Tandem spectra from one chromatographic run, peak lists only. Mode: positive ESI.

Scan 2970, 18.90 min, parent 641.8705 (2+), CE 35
质荷比, 相对强度
1040.734, 13
1039.701, 31
1022.822, 2
1018.634, 27
1017.630, 67
920.471, 4
912.755, 3
911.702, 6
894.624, 2
893.563, 3
869.654, 3
807.560, 5
775.479, 2
774.489, 5
768.868, 2
741.580, 2
723.569, 4
679.417, 7
633.439, 22
604.565, 2
578.140, 100
569.104, 34
560.684, 2
509.441, 8
476.365, 2
266.203, 5
244.125, 9
231.085, 15

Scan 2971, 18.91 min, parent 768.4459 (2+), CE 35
质荷比, 相对强度
1294.860, 7
1293.847, 17
1292.871, 22
1283.793, 8
1282.747, 11
1155.703, 11
1154.704, 10
1017.563, 9
995.671, 5
994.744, 6
858.716, 8
857.687, 13
760.754, 25
759.835, 100
751.758, 16
750.897, 8
730.590, 5
729.564, 8
695.876, 10
679.391, 11
647.670, 46
647.039, 52
638.976, 6
638.275, 17
562.125, 6
519.417, 8
364.324, 11
244.145, 5

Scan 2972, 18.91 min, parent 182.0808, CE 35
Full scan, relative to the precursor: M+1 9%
质荷比, 相对强度
164.927, 100
135.978, 17

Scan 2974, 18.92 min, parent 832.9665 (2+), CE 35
质荷比, 相对强度
1412.765, 15
1411.826, 36
1293.987, 48
1292.841, 97
1284.828, 32
1283.801, 55
1275.819, 15
1274.864, 15
1265.891, 15
1147.728, 13
1146.668, 22
1122.769, 20
994.693, 27
858.800, 17
857.644, 51
824.247, 100
816.181, 22
815.465, 34
808.529, 37
768.506, 32
760.204, 19
759.560, 39
750.951, 15
729.534, 17
647.187, 61
519.388, 19
373.260, 39
364.353, 37

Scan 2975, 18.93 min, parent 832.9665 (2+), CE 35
质荷比, 相对强度
1412.859, 23
1411.852, 34
1293.831, 59
1292.842, 100
1284.745, 27
1283.727, 33
1275.827, 13
1147.694, 12
1146.735, 34
1122.688, 16
994.719, 21
858.702, 15
857.579, 33
824.741, 88
824.053, 80
816.708, 11
815.853, 41
808.515, 41
774.536, 13
768.830, 27
759.833, 56
750.758, 11
729.512, 12
647.211, 58
638.517, 12
519.470, 18
373.184, 37
364.336, 30

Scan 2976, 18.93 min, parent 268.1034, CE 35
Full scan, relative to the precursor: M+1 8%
质荷比, 相对强度
135.929, 100

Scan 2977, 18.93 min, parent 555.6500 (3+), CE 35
质荷比, 相对强度
804.034, 3
774.633, 3
759.827, 31
755.283, 3
695.764, 10
647.673, 79
647.036, 100
639.244, 4
638.263, 14
574.189, 17
565.432, 3
544.614, 12
543.982, 9
540.813, 5
520.491, 3
519.449, 15
512.788, 6
506.913, 85
501.106, 25
497.756, 5
488.887, 8
469.839, 6
464.254, 4
382.480, 3
373.253, 25
365.542, 9
356.340, 7
226.058, 6

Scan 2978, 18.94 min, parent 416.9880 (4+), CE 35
质荷比, 相对强度
507.863, 2
506.897, 100
469.802, 7
464.193, 12
431.791, 8
408.427, 30
401.449, 9
380.436, 6
373.402, 3
348.456, 3
148.031, 3

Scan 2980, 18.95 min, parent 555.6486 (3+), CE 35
质荷比, 相对强度
803.747, 3
774.583, 2
759.760, 21
729.432, 2
695.659, 4
648.068, 8
647.220, 100
639.192, 3
638.307, 9
574.121, 10
544.109, 7
540.908, 4
520.536, 2
519.439, 9
512.904, 3
507.061, 49
501.328, 8
500.487, 3
497.781, 4
489.136, 4
469.868, 3
464.289, 4
457.195, 2
374.345, 2
373.253, 15
365.342, 3
356.241, 4
226.062, 2

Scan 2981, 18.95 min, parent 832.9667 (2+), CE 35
质荷比, 相对强度
1412.880, 15
1411.797, 28
1293.832, 47
1292.847, 91
1284.783, 22
1283.752, 50
1275.894, 11
1274.860, 17
1264.872, 16
1146.735, 23
1122.748, 18
994.727, 21
936.552, 14
858.689, 12
857.648, 32
824.361, 100
816.248, 16
815.411, 46
808.443, 41
768.771, 24
759.808, 62
750.797, 11
729.620, 14
647.141, 41
638.502, 10
519.498, 15
373.317, 30
364.347, 26

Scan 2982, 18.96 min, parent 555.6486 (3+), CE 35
质荷比, 相对强度
803.845, 3
774.595, 2
760.704, 7
759.754, 19
750.909, 2
696.120, 3
695.512, 3
648.152, 12
647.232, 100
639.178, 3
638.351, 10
633.398, 3
574.122, 10
544.315, 9
541.085, 5
519.453, 8
507.015, 55
501.454, 6
500.808, 7
497.661, 4
489.129, 3
457.185, 2
429.402, 2
374.300, 3
373.240, 16
365.422, 4
356.370, 3
226.151, 2

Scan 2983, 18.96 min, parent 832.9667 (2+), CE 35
质荷比, 相对强度
1412.850, 12
1411.797, 27
1294.754, 13
1293.864, 36
1292.853, 49
1284.689, 18
1283.720, 31
1147.836, 12
1146.674, 23
1122.771, 15
994.771, 15
858.631, 14
857.571, 28
825.375, 15
824.359, 100
816.181, 16
815.461, 19
809.411, 10
808.467, 25
768.835, 16
760.259, 21
759.559, 20
729.668, 12
647.736, 14
647.091, 19
519.516, 18
373.243, 21
364.384, 19

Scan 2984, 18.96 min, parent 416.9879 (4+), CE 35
质荷比, 相对强度
506.940, 100
469.880, 7
464.277, 13
431.833, 10
408.486, 33
401.476, 8
380.436, 8
373.446, 3
348.422, 4

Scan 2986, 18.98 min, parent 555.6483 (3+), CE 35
质荷比, 相对强度
760.655, 2
759.776, 17
729.725, 2
695.846, 4
647.282, 100
642.709, 3
639.126, 3
638.345, 10
574.133, 9
565.635, 2
544.617, 5
543.963, 3
519.382, 8
512.911, 2
506.944, 42
501.098, 8
497.718, 4
489.038, 3
373.252, 13
356.345, 4
226.107, 2

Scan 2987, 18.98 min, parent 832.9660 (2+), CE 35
质荷比, 相对强度
1412.880, 14
1411.864, 19
1294.954, 7
1293.896, 45
1292.836, 51
1284.718, 17
1283.760, 26
1275.793, 9
1147.775, 7
1146.563, 15
995.664, 9
994.727, 18
858.654, 9
857.709, 22
825.311, 18
824.326, 100
816.331, 16
815.380, 22
809.617, 8
808.489, 22
768.713, 17
759.845, 32
750.902, 12
729.599, 9
647.233, 30
519.383, 11
373.282, 20
364.387, 18

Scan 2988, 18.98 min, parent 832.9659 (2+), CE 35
质荷比, 相对强度
1412.988, 19
1411.904, 35
1293.984, 33
1292.886, 97
1284.834, 20
1283.808, 53
1275.806, 17
1274.752, 10
1265.815, 13
1146.695, 22
1122.727, 20
994.696, 28
936.517, 9
857.723, 32
824.279, 100
816.175, 34
815.330, 37
808.577, 31
807.785, 12
768.788, 24
759.779, 71
751.026, 15
671.349, 9
647.185, 43
519.331, 14
501.743, 9
373.310, 34
364.455, 31

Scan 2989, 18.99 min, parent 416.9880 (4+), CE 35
质荷比, 相对强度
506.915, 100
469.850, 7
464.190, 12
431.848, 10
409.120, 2
408.455, 31
401.549, 7
380.467, 10
348.481, 4

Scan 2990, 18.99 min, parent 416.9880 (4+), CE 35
质荷比, 相对强度
506.996, 100
469.944, 5
464.292, 10
431.859, 10
408.559, 37
401.503, 8
380.547, 9
373.417, 4
348.440, 3

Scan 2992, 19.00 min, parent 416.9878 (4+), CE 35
质荷比, 相对强度
506.981, 100
469.930, 6
464.369, 10
431.886, 8
408.532, 35
401.478, 7
380.452, 8
373.393, 3
348.427, 5
147.941, 2

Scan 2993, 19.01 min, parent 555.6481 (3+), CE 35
质荷比, 相对强度
936.589, 3
760.303, 9
759.603, 15
751.333, 3
695.832, 7
648.778, 3
648.108, 15
647.257, 100
639.174, 4
638.204, 9
574.662, 4
573.840, 5
565.599, 4
544.216, 7
540.992, 5
519.460, 11
506.997, 62
501.648, 6
500.910, 11
497.838, 3
489.089, 6
470.019, 3
464.291, 4
374.242, 3
373.234, 18
365.390, 5
356.309, 4
226.080, 3

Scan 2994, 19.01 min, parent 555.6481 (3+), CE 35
质荷比, 相对强度
936.538, 3
760.820, 5
759.823, 20
750.704, 3
695.591, 6
648.186, 21
647.234, 100
642.694, 2
639.205, 5
638.374, 12
590.753, 4
574.039, 16
565.328, 3
545.150, 3
544.375, 9
519.430, 11
506.985, 74
501.244, 10
497.591, 6
492.167, 3
489.014, 4
469.890, 3
464.242, 5
374.273, 3
373.266, 19
365.640, 5
356.364, 4
226.036, 2

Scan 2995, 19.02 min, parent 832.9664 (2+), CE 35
质荷比, 相对强度
1412.806, 16
1411.792, 16
1294.793, 12
1293.915, 31
1292.856, 56
1284.784, 12
1283.770, 17
1146.680, 10
994.667, 11
936.694, 6
858.593, 8
857.681, 18
825.178, 24
824.338, 100
816.130, 18
815.479, 18
809.516, 9
808.498, 13
768.716, 15
760.699, 7
759.800, 30
735.496, 8
729.619, 8
647.213, 32
638.479, 6
519.476, 8
373.262, 19
364.462, 14

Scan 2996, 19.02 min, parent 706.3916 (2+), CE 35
质荷比, 相对强度
1147.789, 28
1146.638, 57
1049.626, 4
1040.706, 13
1039.672, 31
937.728, 3
936.658, 4
911.619, 4
869.729, 4
809.564, 2
808.487, 7
774.565, 7
723.382, 2
697.694, 15
687.511, 3
648.116, 3
642.597, 100
634.010, 14
633.358, 30
625.004, 4
604.437, 5
577.547, 3
574.218, 15
505.434, 5
476.530, 2
373.323, 15
266.346, 4
231.136, 12

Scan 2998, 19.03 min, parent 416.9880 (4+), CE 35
质荷比, 相对强度
507.012, 100
469.920, 4
464.239, 10
432.031, 9
409.375, 2
408.501, 32
401.558, 5
380.467, 8
373.412, 3
348.290, 3

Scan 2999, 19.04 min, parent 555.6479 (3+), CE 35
质荷比, 相对强度
774.586, 3
760.228, 14
759.589, 11
750.928, 4
695.720, 4
648.112, 12
647.287, 100
639.194, 3
638.336, 10
574.172, 10
565.468, 4
544.395, 9
540.837, 3
520.432, 2
519.427, 9
512.995, 3
507.029, 48
501.316, 6
489.131, 5
469.959, 3
464.183, 4
457.284, 5
373.257, 15
365.445, 4
356.308, 5
226.098, 2

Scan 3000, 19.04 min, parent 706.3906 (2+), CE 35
质荷比, 相对强度
1147.690, 30
1146.661, 59
1050.619, 3
1040.718, 14
1039.669, 34
1021.657, 3
936.586, 5
911.697, 3
869.452, 4
809.467, 3
808.456, 8
774.548, 4
698.088, 8
697.439, 9
688.554, 4
687.421, 4
671.381, 6
647.955, 4
642.620, 100
633.612, 47
604.495, 4
573.881, 8
568.947, 5
476.408, 4
374.209, 4
373.253, 16
266.085, 4
231.077, 12

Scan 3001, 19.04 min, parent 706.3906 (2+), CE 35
质荷比, 相对强度
1148.759, 7
1147.686, 29
1146.684, 60
1130.769, 3
1049.752, 4
1041.668, 3
1040.718, 18
1039.716, 33
936.555, 6
912.760, 5
911.864, 5
870.689, 3
808.548, 9
698.679, 5
697.741, 18
688.371, 3
643.562, 15
642.601, 100
634.769, 4
633.576, 43
605.565, 3
604.451, 5
574.148, 17
569.964, 3
373.166, 18
266.187, 6
231.084, 12
226.031, 3

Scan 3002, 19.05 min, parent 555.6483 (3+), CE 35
质荷比, 相对强度
803.932, 4
774.368, 4
759.925, 33
712.045, 3
648.951, 4
648.059, 18
647.202, 100
642.595, 6
638.348, 9
633.785, 4
590.490, 4
573.988, 12
565.086, 4
544.454, 14
538.453, 2
520.421, 3
519.480, 11
512.822, 3
506.983, 73
501.969, 3
501.082, 13
489.240, 6
464.429, 3
374.333, 3
373.266, 15
365.364, 4
356.260, 5
351.518, 3

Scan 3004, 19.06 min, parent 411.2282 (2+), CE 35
质荷比, 相对强度
690.594, 4
689.539, 13
675.476, 2
674.528, 4
672.435, 2
671.523, 7
657.469, 3
617.436, 4
590.484, 4
490.421, 2
489.372, 10
462.395, 3
402.939, 100
393.899, 9
388.764, 3
380.075, 4
354.496, 5
345.503, 2
337.931, 9
336.260, 3
329.200, 2
309.376, 10
300.921, 4
133.052, 2

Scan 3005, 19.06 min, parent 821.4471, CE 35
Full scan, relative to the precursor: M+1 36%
质荷比, 相对强度
804.545, 80
803.741, 20
802.906, 2
786.549, 9
689.528, 100
676.452, 2
671.547, 67
617.496, 5
600.582, 3
590.365, 27
561.446, 4
489.354, 5
485.414, 3
462.297, 16
444.395, 4
386.411, 3
360.400, 3

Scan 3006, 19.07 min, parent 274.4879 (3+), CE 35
质荷比, 相对强度
489.432, 3
402.964, 11
394.110, 4
354.379, 22
353.281, 2
345.420, 13
344.396, 4
337.891, 100
336.565, 5
331.455, 3
329.341, 38
268.842, 64
263.639, 2
262.895, 71
259.580, 17
256.926, 16
253.642, 52
247.662, 19
245.003, 6
231.825, 4
215.905, 3
210.185, 3
120.021, 9

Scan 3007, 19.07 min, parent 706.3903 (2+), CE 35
质荷比, 相对强度
1148.840, 5
1147.757, 34
1146.719, 54
1050.747, 3
1049.608, 3
1041.613, 3
1040.731, 12
1039.731, 24
936.617, 6
869.587, 3
808.465, 6
698.568, 9
697.814, 9
689.421, 6
688.375, 4
643.557, 13
642.621, 100
634.655, 5
633.989, 16
633.379, 32
578.057, 4
574.124, 12
561.487, 4
560.204, 4
506.310, 6
458.441, 3
373.226, 9
231.151, 6

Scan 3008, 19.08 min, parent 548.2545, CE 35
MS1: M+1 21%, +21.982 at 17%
质荷比, 相对强度
539.301, 6
530.262, 100
512.400, 43
504.350, 4
494.326, 50
486.404, 24
468.531, 5
461.240, 3
447.163, 14
417.195, 3
416.383, 3
401.272, 80
383.159, 46
381.289, 4
365.207, 36
358.995, 4
357.259, 14
350.198, 19
339.221, 6
332.219, 24
300.202, 11
288.290, 13
282.212, 4
269.099, 3
249.107, 5
203.029, 18
199.134, 11
175.123, 6

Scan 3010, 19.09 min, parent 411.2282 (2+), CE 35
质荷比, 相对强度
690.587, 5
689.479, 12
675.541, 3
674.453, 5
672.628, 3
671.496, 5
657.515, 2
617.478, 3
590.371, 4
489.336, 10
462.395, 3
402.936, 100
394.424, 5
393.759, 7
388.802, 3
354.401, 4
345.275, 4
338.372, 3
337.755, 8
336.328, 3
309.248, 13
300.933, 8
132.915, 2

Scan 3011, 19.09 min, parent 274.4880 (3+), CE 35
质荷比, 相对强度
489.360, 3
403.426, 4
402.773, 11
394.350, 3
354.422, 15
353.356, 2
345.465, 7
344.356, 2
337.860, 100
335.978, 3
329.919, 9
329.206, 19
268.873, 59
262.944, 58
259.602, 12
256.957, 14
253.657, 46
247.622, 20
244.874, 8
231.569, 2
215.954, 2
210.244, 4
119.949, 11

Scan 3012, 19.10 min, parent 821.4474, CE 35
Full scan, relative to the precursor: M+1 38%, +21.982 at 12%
质荷比, 相对强度
804.646, 83
803.638, 22
786.597, 8
689.490, 100
671.534, 80
661.370, 2
617.593, 7
590.369, 30
572.420, 2
561.385, 3
489.237, 3
467.290, 5
462.344, 20
444.291, 4

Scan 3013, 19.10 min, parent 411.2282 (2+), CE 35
质荷比, 相对强度
690.616, 4
689.462, 12
675.353, 2
674.496, 5
672.520, 2
671.546, 6
657.445, 3
617.434, 3
590.521, 4
489.325, 9
462.414, 3
403.910, 6
402.979, 100
393.971, 10
388.843, 3
354.455, 6
345.457, 4
337.797, 6
336.582, 3
309.445, 11
300.700, 5

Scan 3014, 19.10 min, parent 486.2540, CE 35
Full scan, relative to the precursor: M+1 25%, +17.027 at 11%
质荷比, 相对强度
469.369, 4
468.214, 12
383.345, 3
373.265, 100
357.293, 2
355.333, 2
339.207, 12
321.239, 7
276.103, 38
259.069, 51
258.152, 80
244.211, 2
241.140, 17
226.081, 6
213.154, 3
211.163, 9

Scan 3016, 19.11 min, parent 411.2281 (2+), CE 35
质荷比, 相对强度
690.583, 5
689.453, 11
674.530, 4
672.609, 2
671.602, 6
657.435, 2
617.464, 4
590.435, 3
489.301, 8
462.386, 4
402.927, 100
393.983, 10
389.015, 5
354.429, 6
345.490, 4
337.968, 8
337.157, 2
336.288, 3
309.359, 12
300.746, 4

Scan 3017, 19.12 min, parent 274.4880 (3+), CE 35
质荷比, 相对强度
489.341, 3
403.417, 4
402.802, 9
394.151, 4
354.905, 7
354.147, 18
345.489, 10
344.371, 2
337.867, 100
336.436, 3
329.821, 6
329.194, 25
309.394, 2
268.872, 58
262.952, 61
259.655, 15
256.929, 11
253.612, 41
247.634, 21
244.964, 8
231.875, 4
210.244, 3
120.029, 12

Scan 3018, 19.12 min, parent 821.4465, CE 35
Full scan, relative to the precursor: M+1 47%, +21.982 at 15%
质荷比, 相对强度
804.607, 79
803.602, 18
786.684, 7
786.022, 4
689.480, 100
672.427, 3
671.471, 77
617.654, 6
600.405, 3
590.401, 26
561.387, 4
489.348, 4
485.430, 3
467.228, 3
462.463, 15
444.377, 6
360.365, 3
357.242, 2

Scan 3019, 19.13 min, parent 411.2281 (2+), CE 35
质荷比, 相对强度
690.540, 5
689.477, 15
674.547, 3
671.507, 4
657.517, 3
617.469, 3
490.382, 3
489.317, 6
462.472, 2
403.913, 6
402.901, 100
393.970, 9
388.965, 5
380.151, 2
354.366, 6
345.289, 3
337.912, 8
336.436, 3
309.364, 12
300.910, 4
292.193, 3

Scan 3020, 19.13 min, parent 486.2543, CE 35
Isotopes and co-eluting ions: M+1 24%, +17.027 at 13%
质荷比, 相对强度
469.291, 8
468.338, 16
466.563, 2
463.905, 3
451.284, 2
399.408, 3
383.273, 3
373.235, 100
356.345, 4
355.243, 3
339.309, 15
321.178, 12
276.122, 36
259.231, 47
258.120, 92
241.106, 18
240.033, 3
226.130, 3
223.104, 4
213.139, 6
210.987, 8
194.973, 2
183.127, 2

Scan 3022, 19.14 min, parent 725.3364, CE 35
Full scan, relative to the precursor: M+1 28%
质荷比, 相对强度
708.582, 7
707.411, 19
626.492, 3
576.423, 100
558.389, 61
505.395, 50
488.336, 8
487.419, 3
477.376, 6
460.471, 4
459.368, 5
394.205, 2
377.253, 28
349.260, 4
328.318, 2
257.040, 2
249.148, 4
239.237, 2

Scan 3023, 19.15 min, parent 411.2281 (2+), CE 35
质荷比, 相对强度
690.492, 8
689.498, 13
674.464, 6
672.526, 2
671.521, 8
657.452, 4
617.466, 6
590.434, 4
490.361, 3
489.333, 13
462.406, 4
403.472, 38
402.808, 100
394.423, 5
393.802, 7
388.919, 4
380.048, 2
360.235, 2
354.350, 11
345.536, 5
337.809, 8
336.443, 3
329.485, 2
309.368, 14
300.807, 8
204.995, 2

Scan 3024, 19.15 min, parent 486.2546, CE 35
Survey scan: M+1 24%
质荷比, 相对强度
469.360, 5
468.273, 14
451.391, 2
440.285, 3
383.339, 2
373.232, 100
357.397, 2
356.140, 4
354.991, 3
339.205, 16
321.296, 5
276.113, 37
259.087, 53
258.098, 78
241.167, 17
226.148, 5
212.252, 2
211.080, 8
183.000, 3

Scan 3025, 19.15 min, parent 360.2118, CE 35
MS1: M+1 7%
质荷比, 相对强度
353.041, 2
342.207, 3
213.020, 100
185.129, 16
148.083, 7

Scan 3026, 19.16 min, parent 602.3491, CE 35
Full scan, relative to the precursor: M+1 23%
质荷比, 相对强度
585.480, 67
584.379, 100
567.373, 16
566.341, 20
556.450, 11
504.257, 49
489.404, 29
486.302, 50
474.323, 21
471.226, 52
454.264, 50
453.315, 36
443.329, 12
436.401, 31
375.241, 27
374.411, 12
373.251, 13
358.141, 11
357.355, 52
343.214, 12
340.292, 15
339.326, 29
338.367, 13
325.129, 32
304.192, 48
286.149, 13
244.115, 36
226.115, 20

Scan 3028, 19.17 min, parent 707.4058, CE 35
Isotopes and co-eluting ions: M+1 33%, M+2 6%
质荷比, 相对强度
690.341, 2
689.422, 37
672.424, 12
642.698, 8
634.644, 2
633.447, 2
608.454, 5
579.415, 20
561.430, 100
543.352, 47
507.448, 5
506.236, 7
505.274, 2
462.441, 3
461.367, 19
444.466, 3
443.359, 5
432.267, 16
414.366, 3
404.358, 4
333.149, 5
315.319, 3
304.082, 3
297.270, 5
247.132, 4
240.246, 2

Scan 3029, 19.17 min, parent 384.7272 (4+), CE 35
质荷比, 相对强度
647.246, 5
519.471, 2
509.388, 2
507.264, 60
501.090, 4
469.931, 52
464.202, 42
432.578, 3
431.836, 100
426.013, 3
376.325, 3
373.584, 31
369.224, 2
352.669, 4
348.426, 43
341.500, 12
337.020, 3
332.346, 2
227.088, 2

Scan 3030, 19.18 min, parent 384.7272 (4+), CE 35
质荷比, 相对强度
647.340, 5
569.326, 2
519.497, 2
509.521, 4
507.324, 59
500.785, 2
469.998, 45
464.206, 32
456.718, 3
431.909, 100
426.594, 2
376.249, 5
374.964, 2
373.675, 16
369.173, 3
352.717, 2
348.443, 34
341.550, 14
244.240, 2
227.062, 3

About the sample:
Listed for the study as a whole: food metagenome, blank sample
Instrument: LTQ-FT (Thermo Fisher Scientific)
Run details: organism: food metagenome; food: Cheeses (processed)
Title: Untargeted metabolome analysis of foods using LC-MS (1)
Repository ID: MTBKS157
